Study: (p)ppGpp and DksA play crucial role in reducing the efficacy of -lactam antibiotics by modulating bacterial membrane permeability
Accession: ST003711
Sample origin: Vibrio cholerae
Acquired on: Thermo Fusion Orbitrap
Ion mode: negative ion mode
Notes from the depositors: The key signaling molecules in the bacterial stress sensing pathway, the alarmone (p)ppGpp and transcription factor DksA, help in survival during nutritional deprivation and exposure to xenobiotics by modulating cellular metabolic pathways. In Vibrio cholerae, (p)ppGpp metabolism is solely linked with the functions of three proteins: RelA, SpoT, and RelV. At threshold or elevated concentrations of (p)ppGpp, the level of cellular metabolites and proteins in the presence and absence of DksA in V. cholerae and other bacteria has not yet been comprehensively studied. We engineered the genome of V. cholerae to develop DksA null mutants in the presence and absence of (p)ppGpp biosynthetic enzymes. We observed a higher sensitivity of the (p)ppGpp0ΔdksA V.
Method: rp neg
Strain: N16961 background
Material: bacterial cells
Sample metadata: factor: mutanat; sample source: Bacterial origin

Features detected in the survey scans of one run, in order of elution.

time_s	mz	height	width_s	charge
95	267.848	3.3e4	67	-
95	114.934	2.6e4	168	-
95	149.045	2.2e4	12	-
95	205.936	1.8e4	69	-
95	216.877	1.8e4	34	-
95	259.007	1.6e4	14	-
95	319.984	1.4e4	14	-
95	307.856	1.4e4	69	-
95	213.002	9.5e3	12	-
95	228.905	8.0e3	19	-
95	237.908	8.0e3	34	-
95	279.908	8.0e3	12	-
95	134.988	7.2e3	23	-
95	199.941	7.1e3	11	-
95	167.021	7.0e3	12	-
95	247.893	7.0e3	14	-
95	248.978	6.2e3	11	-
95	396.891	6.0e3	16	-
95	309.955	4.7e3	7	-
95	232.988	4.6e3	9	-
95	189.861	4.2e3	11	-
95	274.972	3.8e3	9	-
95	410.813	3.2e3	18	-
97	352.854	3.6e4	69	-
97	236.930	2.6e4	69	-
97	179.936	2.5e4	73	-
97	194.924	2.4e4	69	-
97	284.062	1.9e4	12	-
97	307.891	1.5e4	60	-
97	260.916	1.2e4	69	-
97	280.989	1.1e4	14	-
97	259.041	1.1e4	12	-
97	245.114	1.0e4	11	-
97	219.863	9.4e3	55	-
97	275.997	9.4e3	14	-
97	345.932	9.3e3	11	-
97	203.104	5.5e3	14	-
97	196.944	5.3e3	27	-
97	383.906	5.2e3	7	-
97	391.888	4.5e3	12	-
